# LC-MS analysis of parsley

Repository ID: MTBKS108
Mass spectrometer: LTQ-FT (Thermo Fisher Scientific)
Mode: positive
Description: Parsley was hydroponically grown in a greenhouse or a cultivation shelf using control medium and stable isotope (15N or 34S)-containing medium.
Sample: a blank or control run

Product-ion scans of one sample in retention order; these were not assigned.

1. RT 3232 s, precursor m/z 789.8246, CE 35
237.281[2022]|287.105[3597]|310.279[2948]|336.754[6146]|521.592[2207]|569.612[2020]|602.816[2479]|628.002[2131]|645.793[1193]|655.937[2399]|710.521[5693]|743.344[10000]|746.713[5500]|748.292[3759]|752.100[7169]|753.838[3585]|770.060[836]|772.747[2481]

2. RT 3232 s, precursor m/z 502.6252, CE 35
180.808[623]|285.233[417]|308.325[604]|362.009[429]|379.376[680]|389.445[467]|408.308[1124]|421.320[1349]|429.101[2383]|443.205[894]|444.151[536]|456.153[2222]|457.216[3293]|461.044[1978]|463.829[1127]|466.120[1484]|467.198[488]|469.971[506]|478.975[2795]|482.174[584]|484.154[8052]|485.287[10000]|494.669[691]

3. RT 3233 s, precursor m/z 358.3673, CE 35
106.081[2676]|240.164[428]|268.209[605]|274.222[800]|275.041[864]|286.289[1134]|295.262[1299]|297.332[616]|309.102[441]|313.380[666]|315.364[1906]|316.944[3135]|322.399[1114]|330.403[450]|331.077[847]|334.871[1204]|338.083[627]|339.819[10000]|341.401[8369]|344.204[468]

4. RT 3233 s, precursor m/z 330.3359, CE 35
102.133[428]|106.031[663]|268.296[470]|286.337[756]|289.121[964]|312.375[10000]

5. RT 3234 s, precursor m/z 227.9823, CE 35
186.968[10000]|210.205[565]

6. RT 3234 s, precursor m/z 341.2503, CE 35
121.111[482]|247.247[587]|305.250[410]|322.768[2075]|323.393[10000]

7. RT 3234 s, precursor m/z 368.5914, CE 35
116.016[2393]|143.149[467]|199.797[942]|215.927[820]|237.220[654]|251.153[493]|253.162[411]|256.316[948]|267.310[442]|295.153[849]|299.156[578]|307.033[569]|311.144[603]|327.243[4568]|328.069[1730]|332.263[807]|339.828[1180]|341.344[4097]|341.956[482]|345.089[572]|347.345[913]|350.258[10000]|351.266[8760]|353.212[517]|359.671[706]

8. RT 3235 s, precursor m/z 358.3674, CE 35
340.387[10000]

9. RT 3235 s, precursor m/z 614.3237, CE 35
242.990[862]|287.175[1421]|326.181[1103]|371.248[1198]|393.373[673]|409.961[4709]|421.347[1267]|450.549[895]|452.347[778]|467.492[498]|499.415[655]|508.383[1393]|509.107[547]|516.203[573]|520.322[1497]|521.747[1984]|525.343[3333]|539.788[870]|540.923[624]|552.209[1421]|554.033[1372]|555.018[1073]|557.284[448]|560.681[620]|567.834[3298]|569.318[627]|570.717[2091]|572.649[3479]|577.032[473]|577.972[910]|585.621[873]|586.347[1273]|590.477[1240]|595.643[7271]|596.373[10000]|597.284[4573]

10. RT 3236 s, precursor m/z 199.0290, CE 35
66.923[431]|68.978[950]|72.063[611]|81.036[1208]|83.046[1836]|93.045[792]|95.093[848]|97.038[1760]|100.052[616]|106.937[889]|111.081[847]|120.987[1333]|135.119[424]|157.926[10000]|181.170[942]

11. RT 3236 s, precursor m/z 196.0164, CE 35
137.969[9893]|139.019[2484]|149.072[467]|151.985[731]|153.081[536]|154.960[10000]|163.097[463]|177.012[1475]|178.138[1201]|179.087[557]|184.166[1076]

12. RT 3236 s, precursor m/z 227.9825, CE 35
95.039[475]|186.890[10000]|200.222[497]|209.205[710]|210.071[873]

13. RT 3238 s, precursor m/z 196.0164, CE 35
88.980[414]|110.059[400]|137.931[6987]|139.109[1447]|152.045[1025]|153.116[427]|154.912[10000]|168.063[771]|172.850[450]|174.894[964]|177.158[897]|178.061[505]

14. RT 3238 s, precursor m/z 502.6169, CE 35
224.200[542]|262.912[403]|278.349[459]|307.005[1072]|323.155[873]|337.724[591]|390.296[509]|414.717[790]|430.965[442]|438.756[703]|442.836[1000]|443.819[1302]|456.269[932]|456.958[522]|466.210[1065]|467.432[2294]|474.315[722]|475.682[457]|479.105[751]|480.922[662]|481.890[1591]|482.857[640]|484.278[4270]|485.339[10000]|487.502[1281]|498.734[862]

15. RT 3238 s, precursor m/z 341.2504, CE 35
247.261[507]|305.201[569]|323.262[10000]

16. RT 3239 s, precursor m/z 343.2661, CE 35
325.332[10000]

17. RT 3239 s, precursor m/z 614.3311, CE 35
229.239[908]|279.235[445]|293.072[852]|306.942[575]|313.336[623]|336.256[410]|385.338[407]|409.474[497]|457.374[836]|459.363[420]|485.703[1006]|486.467[574]|514.411[458]|520.984[537]|540.222[457]|551.519[825]|552.953[543]|555.168[662]|567.630[606]|570.847[1013]|572.895[654]|576.195[1026]|578.087[703]|585.781[471]|591.247[758]|596.206[10000]|597.356[1429]

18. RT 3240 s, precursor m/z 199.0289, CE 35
66.931[453]|68.965[1166]|72.032[576]|78.979[643]|80.972[1285]|83.026[2490]|86.071[434]|93.033[1348]|95.049[1217]|96.973[2377]|100.024[992]|106.965[1203]|111.076[898]|113.987[653]|121.020[1362]|125.105[535]|128.138[825]|135.120[519]|157.898[10000]|163.033[406]|180.234[405]|181.114[836]

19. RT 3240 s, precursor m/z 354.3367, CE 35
326.376[10000]|336.294[3530]|337.292[565]

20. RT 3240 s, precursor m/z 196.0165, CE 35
124.059[487]|137.941[9482]|139.010[1656]|152.030[1176]|153.147[550]|154.915[10000]|177.111[1036]|178.175[1305]|184.204[833]

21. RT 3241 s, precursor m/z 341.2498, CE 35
305.299[468]|312.379[1627]|313.368[451]|323.226[10000]

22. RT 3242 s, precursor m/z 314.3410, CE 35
273.063[831]|286.302[10000]|297.131[713]

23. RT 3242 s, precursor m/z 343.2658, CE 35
307.278[501]|325.319[10000]

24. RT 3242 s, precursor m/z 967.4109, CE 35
824.709[3843]|829.267[3232]|904.834[5068]|920.609[4971]|931.180[2571]|935.114[3767]|940.930[6797]|942.564[3206]|948.238[2822]|949.021[2203]|949.824[4861]|959.353[10000]

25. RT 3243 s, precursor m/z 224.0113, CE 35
152.057[715]|153.067[683]|165.095[457]|182.976[10000]|200.811[1183]|206.257[1272]|207.055[2661]|208.068[1775]|209.006[564]

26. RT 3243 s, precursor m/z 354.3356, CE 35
312.280[475]|313.153[504]|336.233[10000]|337.231[1538]

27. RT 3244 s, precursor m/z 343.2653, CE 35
301.806[537]|307.258[581]|324.398[4275]|325.301[10000]

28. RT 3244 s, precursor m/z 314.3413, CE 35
95.103[787]|98.041[620]|99.904[1142]|125.925[1650]|136.032[995]|148.954[1740]|152.826[632]|154.098[621]|171.198[4709]|174.824[1630]|183.135[1448]|183.797[1749]|185.187[3325]|200.035[869]|210.227[1283]|213.997[966]|217.225[923]|221.142[2126]|229.194[1364]|230.114[1863]|237.299[869]|243.970[2571]|253.259[1133]|264.220[601]|269.834[2242]|270.849[5059]|271.860[879]|273.128[9521]|278.295[3308]|279.298[1860]|284.290[1570]|287.006[1499]|291.057[10000]|291.970[873]|297.240[8032]|299.271[2363]

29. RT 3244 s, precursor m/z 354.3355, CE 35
326.392[10000]|336.270[3230]|337.368[537]

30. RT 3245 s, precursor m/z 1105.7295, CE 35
853.620[3235]|997.759[2040]|1049.957[4788]|1063.000[10000]|1087.849[3215]|1091.664[3301]

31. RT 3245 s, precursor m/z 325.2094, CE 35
268.164[8447]|269.154[10000]|307.320[1366]

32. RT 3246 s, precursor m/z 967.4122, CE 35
309.292[6069]|708.578[5977]|804.978[6855]|852.007[10000]|875.348[1477]|885.456[2347]|902.886[1171]|909.166[1958]|913.641[4133]|924.521[3643]|932.175[1082]|938.777[5415]|944.083[9082]|948.739[8218]|951.223[4514]|952.106[4722]

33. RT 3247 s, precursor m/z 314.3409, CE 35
101.105[592]|111.062[986]|112.896[1261]|116.138[1005]|117.112[473]|121.870[888]|123.884[532]|135.972[749]|154.196[1631]|156.958[789]|169.221[551]|180.198[729]|185.058[670]|204.964[1201]|215.165[1120]|219.932[521]|228.108[591]|235.245[1617]|237.096[752]|254.266[3208]|260.267[1108]|266.212[434]|268.246[6377]|269.264[923]|270.080[809]|272.060[1731]|273.098[10000]|273.766[450]|282.312[552]|284.254[419]|290.785[3882]|297.279[5732]|298.873[1141]|300.101[994]|302.871[1318]|305.098[2341]

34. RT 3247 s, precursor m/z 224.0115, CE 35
152.079[692]|153.105[1412]|179.904[404]|182.997[10000]|200.954[947]|206.087[1183]|207.003[2113]|208.080[1838]|210.160[417]

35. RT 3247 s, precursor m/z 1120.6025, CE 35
777.970[2942]|878.446[1615]|879.377[2446]|970.423[6250]|990.108[4299]|1010.478[2250]|1040.816[10000]|1070.523[8594]|1077.390[5391]

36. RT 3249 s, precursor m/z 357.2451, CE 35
315.711[620]|321.309[663]|333.775[401]|338.409[6938]|339.326[10000]

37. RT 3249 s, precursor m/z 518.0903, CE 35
243.235[1447]|254.998[1307]|265.182[596]|283.224[708]|289.253[1403]|296.271[5054]|336.342[894]|341.088[947]|347.156[1033]|358.094[771]|367.747[829]|384.090[681]|390.280[2057]|393.090[1214]|400.764[1218]|425.422[829]|430.255[1619]|433.892[1765]|442.715[1595]|444.015[1036]|453.773[2949]|455.469[767]|456.192[1268]|459.030[620]|460.049[1914]|465.050[884]|476.573[2065]|481.273[1216]|482.188[710]|489.465[1031]|490.951[1122]|495.428[2571]|499.220[10000]|500.116[4756]|501.456[1171]|509.560[1923]

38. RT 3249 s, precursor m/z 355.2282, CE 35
313.993[1172]|326.402[10000]|336.307[2183]|337.279[4204]

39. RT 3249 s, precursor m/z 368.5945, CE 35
253.231[742]|267.288[536]|272.332[403]|295.012[520]|313.277[644]|324.345[524]|327.279[3789]|328.213[878]|332.374[566]|340.379[8545]|345.304[606]|350.293[10000]|351.336[4028]|352.920[407]

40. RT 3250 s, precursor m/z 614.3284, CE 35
287.310[515]|307.381[2467]|308.364[619]|310.001[1212]|312.328[705]|331.255[873]|356.135[539]|358.203[989]|369.421[541]|403.762[833]|440.448[1447]|444.191[1099]|463.269[581]|509.451[1224]|520.945[579]|521.578[995]|526.463[1892]|528.539[638]|542.215[1173]|542.987[1287]|544.586[474]|547.181[1010]|549.853[1239]|551.818[1422]|553.480[2339]|555.598[1177]|559.795[740]|564.068[659]|566.889[2705]|567.773[2908]|569.594[2069]|572.696[764]|585.738[1094]|592.160[499]|596.039[10000]|597.328[3850]
